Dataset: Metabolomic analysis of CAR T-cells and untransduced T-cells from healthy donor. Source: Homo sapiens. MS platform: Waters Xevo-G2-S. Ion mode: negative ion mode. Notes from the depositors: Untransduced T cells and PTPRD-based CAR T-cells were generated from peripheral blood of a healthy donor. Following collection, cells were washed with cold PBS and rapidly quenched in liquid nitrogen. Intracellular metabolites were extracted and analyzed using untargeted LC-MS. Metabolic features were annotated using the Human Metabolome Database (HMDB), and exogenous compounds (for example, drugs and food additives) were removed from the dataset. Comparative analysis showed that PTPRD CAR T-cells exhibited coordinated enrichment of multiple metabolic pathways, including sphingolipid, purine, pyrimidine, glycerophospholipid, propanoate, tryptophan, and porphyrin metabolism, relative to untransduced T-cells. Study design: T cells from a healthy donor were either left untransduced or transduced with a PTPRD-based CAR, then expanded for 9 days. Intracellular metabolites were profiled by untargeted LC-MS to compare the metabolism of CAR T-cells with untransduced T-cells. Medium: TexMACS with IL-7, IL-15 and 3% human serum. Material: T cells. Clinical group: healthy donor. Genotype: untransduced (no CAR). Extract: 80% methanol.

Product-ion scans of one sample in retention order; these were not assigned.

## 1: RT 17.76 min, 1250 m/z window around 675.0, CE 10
{(112.99 61%) / (169.00 63%) / (174.96 56%) / (183.02 72%) / (242.95 25%) / (248.97 52%) / (297.16 22%) / (311.18 45%) / (316.96 34%) / (325.20 51%) / (339.21 32%) / (353.21 28%) / (368.99 100%) / (412.98 30%)}

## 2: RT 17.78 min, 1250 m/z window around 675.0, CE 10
{(112.99 60%) / (169.00 61%) / (174.96 55%) / (183.02 71%) / (242.95 24%) / (248.97 51%) / (297.16 23%) / (311.18 44%) / (316.96 34%) / (325.20 51%) / (339.21 30%) / (353.21 26%) / (368.99 100%) / (412.98 30%)}

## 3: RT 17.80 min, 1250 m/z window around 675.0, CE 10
{(112.99 61%) / (169.00 61%) / (174.96 56%) / (183.02 69%) / (242.95 26%) / (248.97 50%) / (297.16 25%) / (311.18 44%) / (316.96 34%) / (325.19 50%) / (339.21 31%) / (353.21 27%) / (368.99 100%) / (412.98 30%)}

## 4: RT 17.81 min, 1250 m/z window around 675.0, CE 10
{(112.99 62%) / (169.00 62%) / (174.96 56%) / (183.02 72%) / (242.95 26%) / (248.97 52%) / (297.16 25%) / (311.18 42%) / (316.96 32%) / (325.19 51%) / (339.21 31%) / (353.21 26%) / (368.99 100%) / (412.98 30%)}

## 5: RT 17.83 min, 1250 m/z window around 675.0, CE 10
{(112.99 64%) / (169.00 63%) / (174.96 60%) / (183.02 75%) / (242.95 26%) / (248.97 52%) / (297.16 28%) / (311.18 44%) / (316.96 35%) / (325.19 51%) / (339.21 31%) / (353.21 27%) / (368.99 100%) / (412.98 30%)}

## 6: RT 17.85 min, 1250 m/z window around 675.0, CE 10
{(112.99 58%) / (169.00 60%) / (174.96 54%) / (183.02 68%) / (242.95 24%) / (248.97 48%) / (297.16 26%) / (311.18 41%) / (316.96 33%) / (325.19 48%) / (339.21 28%) / (353.21 23%) / (368.99 100%) / (412.98 30%)}

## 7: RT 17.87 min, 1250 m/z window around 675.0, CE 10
{(112.99 45%) / (169.00 58%) / (174.96 40%) / (183.02 54%) / (218.99 19%) / (248.97 37%) / (297.16 21%) / (311.18 32%) / (316.96 24%) / (325.19 38%) / (339.21 23%) / (353.21 19%) / (368.99 100%) / (412.98 35%)}

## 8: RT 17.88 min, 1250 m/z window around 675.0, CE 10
{(112.99 33%) / (169.00 56%) / (174.96 28%) / (183.02 42%) / (218.99 19%) / (248.97 24%) / (297.16 17%) / (311.18 25%) / (316.96 16%) / (325.20 29%) / (339.21 18%) / (351.26 26%) / (368.99 100%) / (412.98 34%)}

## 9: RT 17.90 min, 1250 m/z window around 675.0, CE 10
{(112.99 28%) / (169.00 62%) / (174.96 26%) / (183.02 41%) / (218.99 20%) / (248.97 18%) / (297.16 19%) / (311.18 25%) / (325.19 29%) / (339.21 18%) / (351.26 30%) / (353.21 14%) / (368.99 100%) / (412.98 27%)}

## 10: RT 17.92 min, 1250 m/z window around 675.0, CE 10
{(112.99 27%) / (169.00 66%) / (174.96 27%) / (183.02 45%) / (218.99 21%) / (248.97 18%) / (297.16 20%) / (311.18 26%) / (325.19 30%) / (339.21 19%) / (351.26 32%) / (368.99 100%) / (412.98 25%) / (413.24 15%)}

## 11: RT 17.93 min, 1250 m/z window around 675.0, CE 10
{(112.99 29%) / (169.00 64%) / (174.96 26%) / (183.02 43%) / (218.99 20%) / (248.97 20%) / (297.16 21%) / (311.18 25%) / (325.19 29%) / (339.21 18%) / (351.26 29%) / (368.99 100%) / (412.98 27%) / (413.24 14%)}

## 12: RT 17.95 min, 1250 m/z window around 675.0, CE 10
{(112.99 30%) / (169.00 57%) / (174.96 27%) / (183.02 41%) / (218.99 19%) / (248.97 23%) / (297.16 20%) / (311.18 24%) / (316.96 15%) / (325.20 28%) / (339.21 17%) / (351.26 24%) / (368.99 100%) / (412.98 33%)}
